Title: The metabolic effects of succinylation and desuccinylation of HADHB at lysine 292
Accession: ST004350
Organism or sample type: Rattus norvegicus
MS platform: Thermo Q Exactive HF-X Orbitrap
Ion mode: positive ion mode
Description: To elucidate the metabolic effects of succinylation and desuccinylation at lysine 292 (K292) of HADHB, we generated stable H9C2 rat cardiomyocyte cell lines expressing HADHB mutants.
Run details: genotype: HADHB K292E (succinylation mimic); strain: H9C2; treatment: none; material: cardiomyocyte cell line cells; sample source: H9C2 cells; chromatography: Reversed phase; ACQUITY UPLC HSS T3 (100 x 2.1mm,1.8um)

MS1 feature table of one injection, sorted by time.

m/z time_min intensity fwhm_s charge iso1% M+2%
226.0427 5.89 2.5e6 4 - - -
324.2300 5.89 2.2e6 4 - - -
250.0550 5.89 2.0e6 4 - - -
181.0409 5.89 2.0e6 3 - - -
744.5566 5.89 1.7e6 17 - - -
285.2045 5.89 1.2e6 5 - - -
763.6054 5.89 1.0e6 7 - - -
250.0383 5.90 9.7e6 5 - - -
322.2581 5.90 7.8e6 4 - - -
327.2144 5.90 6.8e6 4 - - -
226.0602 5.90 3.8e6 3 - - -
249.0585 5.90 3.3e6 3 - - -
252.0172 5.90 3.2e6 5 - - -
266.0693 5.90 1.9e6 4 - - -
112.8959 5.90 1.6e6 5 - - -
704.5247 5.90 1.4e6 17 - - -
99.5126 5.90 1.4e6 17 - - -
287.2214 5.90 1.2e6 3 - - -
136.9403 5.90 1.1e6 94 - - -
749.5321 5.90 9.3e5 10 - - -
351.2142 5.90 8.9e5 11 - - -
347.2992 5.91 4.7e6 8 1 27 -
707.5442 5.91 1.9e6 4 - - -
690.5533 5.91 1.4e6 18 - - -
127.1117 5.91 1.3e6 17 - - -
237.1489 5.91 1.2e6 14 - - -
273.0910 5.92 9.4e6 5 1 26 -
219.1745 5.92 5.5e6 10 - - -
237.1842 5.92 3.8e6 9 - - -
751.5411 5.92 2.8e6 20 - - -
726.5372 5.92 2.1e6 8 - - -
467.3312 5.92 1.7e6 25 - - -
753.5575 5.92 1.6e6 12 - - -
809.5843 5.92 1.5e6 13 - - -
161.1322 5.92 1.4e6 13 - - -
718.5315 5.92 1.4e6 10 - - -
774.5956 5.92 1.3e6 5 - - -
778.5682 5.92 1.3e6 8 - - -
255.1596 5.94 7.5e6 3 - - -
329.2291 5.94 5.6e6 4 - - -
429.1889 5.94 4.7e6 15 - - -
307.2472 5.94 4.6e6 4 - - -
275.1644 5.94 2.2e6 4 - - -
522.2287 5.94 1.6e6 5 - - -
732.6088 5.94 1.3e6 9 - - -
811.6035 5.94 1.2e6 14 - - -
97.0652 5.95 5.4e6 4 - - -
371.2393 5.95 4.9e6 4 - - -
274.2241 5.95 4.4e6 4 - - -
109.0653 5.95 4.1e6 6 - - -
410.3107 5.96 7.7e6 4 1 21 -
351.2732 5.96 6.5e6 4 - - -
256.2640 5.96 5.7e6 14 1 19 -
135.0804 5.96 3.0e6 7 - - -
368.3002 5.96 2.9e6 4 - - -
332.3157 5.96 1.9e6 11 - - -
111.0158 5.96 1.4e6 8 - - -
775.6033 5.96 1.3e6 8 - - -
91.8464 5.97 9.8e6 5 - - -
847.6082 5.97 6.9e6 4 - - -
848.6161 5.97 6.6e6 3 1 41 -
435.3000 5.97 6.1e6 5 - - -
91.7384 5.97 6.0e6 3 - - -
91.8502 5.97 5.0e6 3 - - -
551.2913 5.97 4.9e6 7 - - -
347.1467 5.97 4.8e6 5 - - -
413.3197 5.97 4.2e6 6 - - -
233.1540 5.97 3.8e6 7 - - -
206.4017 5.97 3.5e6 3 - - -
91.9580 5.97 3.3e6 4 - - -
93.6267 5.97 3.3e6 3 - - -
357.2750 5.97 3.3e6 3 - - -
216.1825 5.97 3.2e6 5 - - -
259.1687 5.97 3.1e6 4 - - -
323.2663 5.97 3.1e6 7 - - -
206.6534 5.97 3.0e6 4 - - -
231.2042 5.97 2.8e6 4 - - -
206.4140 5.97 2.7e6 4 - - -
219.1867 5.97 2.5e6 4 - - -
107.5841 5.97 2.3e6 5 - - -
94.5737 5.97 2.2e6 5 - - -
90.0712 5.97 2.0e6 5 - - -
268.9979 5.97 1.9e6 31 - - -
89.5688 5.97 1.8e6 5 - - -
207.1382 5.97 1.7e6 12 - - -
93.7385 5.97 1.6e6 4 - - -
209.1322 5.97 1.2e6 4 - - -
177.0909 5.99 9.2e6 5 - - -
245.1535 5.99 7.0e6 6 - - -
89.8197 5.99 6.1e6 5 - - -
94.3224 5.99 5.5e6 6 - - -
205.0863 5.99 5.2e6 5 - - -
217.1888 5.99 5.2e6 5 - - -
247.1331 5.99 4.8e6 4 - - -
790.6135 5.99 4.8e6 4 - - -
247.1686 5.99 4.6e6 4 - - -
267.1627 5.99 4.6e6 7 - - -
89.8233 5.99 4.2e6 5 - - -
94.3263 5.99 3.8e6 6 - - -
115.0544 5.99 3.4e6 5 - - -
246.1586 5.99 3.4e6 4 - - -
841.6520 5.99 3.4e6 4 - - -
163.1413 5.99 3.4e6 5 - - -
412.3256 5.99 3.3e6 6 - - -
313.2153 5.99 3.3e6 5 - - -
205.1227 5.99 3.3e6 5 - - -
340.2714 5.99 3.3e6 5 - - -
261.1848 5.99 3.2e6 4 - - -
923.6117 5.99 3.1e6 5 1 52 -
486.3741 5.99 3.1e6 5 - - -
512.3028 5.99 3.1e6 8 - - -
429.3416 5.99 3.1e6 5 - - -
225.1489 5.99 3.0e6 6 - - -
248.1750 5.99 2.9e6 5 - - -
273.1856 5.99 2.7e6 5 - - -
259.2354 5.99 2.7e6 5 - - -
267.6649 5.99 2.6e6 5 - - -
128.0624 5.99 2.2e6 4 - - -
647.9353 5.99 2.1e6 5 - - -
508.2641 5.99 2.1e6 5 - - -
822.6106 5.99 2.1e6 5 - - -
243.2045 5.99 2.1e6 5 - - -
117.0699 5.99 1.9e6 3 - - -
199.1478 5.99 1.9e6 5 - - -
227.1432 5.99 1.9e6 5 - - -
258.2285 5.99 1.7e6 5 - - -
90.0742 5.99 1.7e6 5 - - -
363.1205 5.99 1.7e6 4 - - -
370.2230 5.99 1.7e6 6 - - -
201.1635 5.99 1.4e6 11 - - -
472.3585 5.99 1.4e6 7 - - -
510.2674 6.00 2.7e6 6 - - -
432.2939 6.00 2.4e6 5 2 83 -
373.2751 6.00 2.2e6 5 - - -
133.1014 6.00 1.9e6 13 - - -
553.2906 6.00 1.9e6 5 - - -
262.1903 6.00 1.6e6 5 - - -
135.1172 6.00 1.5e6 10 - - -
131.0856 6.00 1.4e6 4 - - -
224.0203 6.01 3.0e6 3 - - -
720.5508 6.01 2.9e6 11 - - -
249.1491 6.01 2.9e6 5 - - -
766.5705 6.01 2.6e6 8 - - -
747.5751 6.01 2.4e6 14 - - -
159.1169 6.01 2.1e6 9 - - -
251.1645 6.01 1.1e6 14 - - -
511.2970 6.02 7.9e6 9 - - -
304.2851 6.02 3.1e6 11 - - -
115.0868 6.02 2.0e6 118 - - -
249.1345 6.02 1.2e6 4 - - -
233.1177 6.04 8.4e6 5 1 24 -
177.1271 6.04 2.8e6 5 - - -
473.3537 6.04 2.2e6 9 - - -
719.5872 6.04 1.8e6 8 - - -
221.1535 6.04 1.5e6 19 - - -
240.0509 6.04 1.4e6 3 - - -
311.2221 6.04 1.2e6 20 - - -
310.1133 6.04 1.1e6 7 - - -
325.1683 6.05 2.1e6 7 - - -
283.1889 6.05 1.6e6 7 - - -
131.1179 6.05 1.4e6 21 - - -
141.0912 6.05 1.0e6 5 - - -
93.1408 6.05 9.9e5 17 - - -
284.0980 6.05 9.7e5 4 - - -
298.2733 6.06 6.9e6 8 - - -
280.2636 6.06 6.4e6 10 1 26 -
260.1682 6.06 1.3e6 6 - - -
237.1487 6.06 1.2e6 8 - - -
129.1276 6.06 1.1e6 19 - - -
203.1799 6.06 1.1e6 14 - - -
249.2063 6.06 9.1e5 10 - - -
112.5197 6.07 1.9e6 9 - - -
171.0763 6.07 1.5e6 23 - - -
379.0276 6.07 1.1e6 8 - - -
745.5499 6.07 9.5e5 6 - - -
322.2582 6.09 5.1e6 5 - - -
305.2326 6.09 2.5e6 5 - - -
128.0709 6.09 1.2e6 19 - - -
114.0168 6.09 1.0e6 9 - - -
447.2015 6.10 4.0e6 7 1 31 -
369.3511 6.10 3.6e6 61 1 36 -
101.0714 6.10 1.5e6 53 - - -
265.1798 6.10 1.2e6 7 - - -
299.2769 6.10 1.1e6 10 - - -
155.1068 6.10 9.0e5 11 - - -
258.2062 6.11 1.4e6 5 - - -
226.1796 6.11 1.0e6 5 - - -
299.3051 6.11 9.9e5 8 - - -
679.5059 6.11 9.5e5 5 - - -
366.2861 6.12 8.7e6 6 1 20 -
371.2393 6.12 2.8e6 6 - - -
349.2572 6.12 2.0e6 7 - - -
195.1225 6.12 1.6e6 19 - - -
181.1223 6.12 1.2e6 10 - - -
793.5911 6.12 1.1e6 6 - - -
601.3361 6.12 9.6e5 14 - - -
217.1217 6.14 4.3e6 5 - - -
410.3107 6.14 4.2e6 7 1 27 -
286.2744 6.14 3.4e6 11 - - -
268.2629 6.14 2.0e6 12 - - -
242.2112 6.14 1.7e6 5 - - -
83.0667 6.14 1.5e6 10 - - -
453.3688 6.14 1.3e6 3 - - -
200.2370 6.14 1.2e6 15 - - -
454.3373 6.14 1.1e6 3 - - -
123.1169 6.15 5.0e6 5 - - -
169.1223 6.15 3.2e6 4 - - -
151.1119 6.15 3.1e6 7 - - -
301.0831 6.15 2.0e6 3 - - -
130.1593 6.15 1.3e6 26 - - -
454.2925 6.15 1.1e6 5 - - -
121.0285 6.15 8.8e5 11 - - -
339.2899 6.16 3.1e6 37 - - -
475.2392 6.16 2.7e6 4 - - -
112.8959 6.16 1.2e6 26 - - -
466.2918 6.17 2.2e6 5 - - -
267.1953 6.17 2.2e6 22 - - -
558.4206 6.17 1.7e6 5 - - -
83.0668 6.17 1.4e6 13 - - -
146.0964 6.17 1.4e6 6 - - -
177.0550 6.17 1.1e6 5 - - -
136.1121 6.17 1.1e6 23 - - -
402.2413 6.19 5.5e6 5 1 32 -
453.1884 6.19 3.7e6 5 - - -
315.1431 6.19 2.3e6 5 - - -
413.1948 6.19 1.9e6 6 - - -
83.0545 6.19 1.1e6 8 - - -
89.0714 6.20 1.1e7 34 - - -
448.2313 6.20 8.8e6 5 1 30 -
527.3138 6.20 2.4e6 9 - - -
544.2523 6.20 1.7e6 6 - - -
223.0963 6.20 1.4e6 5 - - -
700.5468 6.20 1.4e6 5 - - -
81.0704 6.20 1.3e6 23 - - -
193.1226 6.20 1.2e6 10 - - -
137.0961 6.20 1.2e6 12 - - -
438.2989 6.20 9.1e5 17 - - -
235.1696 6.21 9.5e6 6 1 18 -
253.1803 6.21 7.7e6 5 1 15 -
748.5208 6.21 5.5e6 8 - - -
270.2066 6.21 5.0e6 4 - - -
275.1617 6.21 3.0e6 4 - - -
368.2995 6.21 2.7e6 4 - - -
344.2622 6.21 2.7e6 47 - - -
307.2471 6.21 2.6e6 5 - - -
351.2730 6.21 2.4e6 5 - - -
249.1116 6.21 2.0e6 4 - - -
150.0269 6.21 1.2e6 25 - - -
275.1863 6.21 1.1e6 5 - - -
291.1590 6.21 1.1e6 5 - - -
437.1936 6.21 1.0e6 4 - - -
346.3320 6.22 6.0e6 6 1 16 -
329.2303 6.22 2.6e6 5 - - -
217.1594 6.22 2.5e6 8 - - -
412.3260 6.22 2.2e6 4 - - -
460.2701 6.22 1.9e6 4 - - -
728.5596 6.22 1.7e6 8 - - -
373.2556 6.22 1.7e6 4 - - -
96.9223 6.22 1.4e6 31 - - -
335.2030 6.22 1.1e6 4 - - -
202.9693 6.22 1.1e6 16 - - -
219.1380 6.22 8.9e5 5 - - -
286.3107 6.24 4.6e6 6 1 18 -
95.0608 6.24 1.7e6 52 - - -
327.1934 6.24 1.2e6 12 - - -
372.2431 6.25 3.2e6 6 - - -
274.1844 6.25 2.5e6 10 - - -
498.2823 6.25 1.6e6 13 - - -
510.3541 6.25 1.2e6 16 - - -
303.1745 6.26 1.1e7 6 1 18 -
770.5729 6.26 1.6e6 12 - - -
528.3742 6.26 1.2e6 4 - - -
322.2583 6.27 2.5e6 5 - - -
327.2145 6.27 2.4e6 5 - - -
305.2316 6.27 2.2e6 5 - - -
277.2164 6.27 1.4e6 12 - - -
494.3592 6.27 1.1e6 17 - - -
606.3217 6.27 1.0e6 13 - - -
358.3671 6.27 9.6e5 8 - - -
331.0022 6.29 7.4e6 5 1 17 -
258.2796 6.29 5.7e6 10 - - -
231.1377 6.29 5.1e6 5 - - -
826.6423 6.29 3.0e6 5 - - -
249.1489 6.29 2.7e6 4 - - -
362.3057 6.29 2.2e6 4 - - -
295.2272 6.29 2.2e6 31 - - -
252.9972 6.29 2.1e6 6 - - -
759.6342 6.29 1.7e6 14 - - -
211.0866 6.29 1.5e6 4 - - -
350.2894 6.29 1.5e6 16 - - -
487.2970 6.29 1.4e6 20 - - -
692.5642 6.29 1.4e6 6 - - -
80.9483 6.29 1.2e6 23 - - -
401.3418 6.29 1.1e6 9 - - -
242.2478 6.29 9.9e5 6 - - -
147.0804 6.30 5.4e6 4 - - -
251.0002 6.30 3.4e6 6 - - -
825.6350 6.30 2.7e6 6 - - -
770.5605 6.30 2.3e6 8 - - -
484.3485 6.30 1.7e6 4 - - -
790.6235 6.30 1.6e6 17 - - -
317.2681 6.30 1.0e6 8 - - -
703.6524 6.30 9.7e5 10 - - -
336.2811 6.30 9.2e5 7 - - -
768.5562 6.31 5.2e6 8 - - -
242.2842 6.31 2.9e6 35 - - -
692.5152 6.31 2.4e6 9 - - -
811.6779 6.31 2.4e6 8 - - -
482.3620 6.31 1.8e6 25 - - -
255.1951 6.31 1.8e6 5 - - -
212.2012 6.31 1.6e6 4 - - -
153.0772 6.31 1.0e6 17 - - -
201.1487 6.31 9.8e5 4 - - -
466.3293 6.32 9.7e6 41 - - -
371.2193 6.32 7.0e6 18 1 15 -
748.5111 6.32 6.7e6 8 - - -
794.6015 6.32 5.0e6 10 - - -
341.3055 6.32 2.5e6 40 - - -
733.6210 6.32 2.2e6 13 - - -
790.5519 6.32 1.4e6 8 - - -
440.3586 6.32 1.4e6 20 - - -
757.6266 6.32 1.3e6 12 - - -
380.2559 6.32 1.2e6 4 - - -
371.3264 6.32 9.8e5 3 - - -
298.1363 6.34 7.7e6 6 - - -
453.1878 6.34 3.1e6 4 - - -
229.0864 6.34 1.8e6 4 - - -
299.2575 6.34 1.6e6 8 - - -
719.5354 6.34 1.6e6 7 - - -
818.5983 6.34 1.5e6 12 - - -
274.0918 6.34 1.4e6 22 - - -
497.3419 6.34 1.2e6 13 - - -
448.2314 6.35 1.1e7 5 1 27 -
526.3168 6.35 8.4e6 30 1 31 -
105.0703 6.35 6.9e6 10 - - -
84.0813 6.35 6.4e6 28 - - -
279.1222 6.35 4.5e6 5 - - -
195.1379 6.35 4.2e6 6 - - -
313.3218 6.35 3.1e6 12 - - -
793.6021 6.35 2.9e6 10 - - -
352.1756 6.35 2.6e6 4 - - -
77.5396 6.35 2.5e6 5 - - -
426.2595 6.35 2.3e6 6 - - -
387.1924 6.35 2.3e6 5 - - -
256.2994 6.35 2.2e6 35 - - -
723.5093 6.35 2.0e6 16 - - -
749.5873 6.35 1.6e6 4 - - -
77.5421 6.35 1.6e6 5 - - -
264.2682 6.35 1.5e6 4 - - -
583.3250 6.35 1.5e6 20 - - -
771.5728 6.35 1.4e6 10 - - -
609.5237 6.35 1.3e6 7 - - -
203.1067 6.36 1.0e7 5 - - -
315.1428 6.36 2.7e6 4 - - -
291.2524 6.36 2.5e6 95 - - -
438.3485 6.36 2.5e6 10 - - -
219.1378 6.36 1.8e6 4 - - -
481.3119 6.36 1.3e6 10 - - -
78.2872 6.36 8.8e5 11 - - -
338.1963 6.37 7.5e6 6 - - -
251.1456 6.37 3.9e6 5 - - -
115.0544 6.37 3.7e6 5 - - -
420.3413 6.37 2.7e6 4 - - -
490.2900 6.37 2.2e6 5 - - -
120.9664 6.37 1.7e6 11 - - -
161.0597 6.37 1.6e6 4 - - -
151.0754 6.37 1.4e6 7 - - -
313.2739 6.37 1.2e6 30 - - -
328.3204 6.37 1.1e6 5 - - -
107.0857 6.39 8.8e6 7 - - -
331.0927 6.39 8.6e6 6 1 23 -
118.0653 6.39 7.3e6 10 - - -
714.4952 6.39 5.1e6 4 - - -
793.5911 6.39 3.4e6 12 - - -
811.6656 6.39 2.7e6 10 - - -
106.0653 6.39 2.6e6 5 - - -
359.2587 6.39 2.3e6 10 - - -
795.6112 6.39 2.3e6 10 - - -
779.5837 6.39 1.6e6 4 - - -
127.1231 6.39 1.4e6 16 - - -
812.6843 6.39 1.4e6 15 - - -
144.0808 6.39 1.1e6 8 - - -
453.1649 6.40 1.1e7 5 1 24 -
299.1491 6.40 6.9e6 5 1 22 -
214.2533 6.40 5.2e6 11 - - -
272.2947 6.40 3.5e6 15 - - -
117.0703 6.40 3.3e6 5 - - -
796.5844 6.40 3.2e6 22 1 37 -
103.8047 6.40 2.5e6 6 - - -
129.0545 6.40 1.8e6 6 - - -
764.5237 6.40 1.8e6 11 - - -
104.0625 6.40 1.7e6 7 - - -
103.0545 6.40 1.6e6 8 - - -
176.1066 6.40 1.5e6 5 - - -
263.1279 6.40 1.5e6 3 - - -
104.0515 6.40 1.4e6 4 - - -
146.0187 6.40 1.4e6 74 - - -
175.8973 6.40 1.1e6 8 - - -
372.3144 6.41 1.1e7 4 1 24 -
256.2265 6.41 8.2e6 6 1 14 -
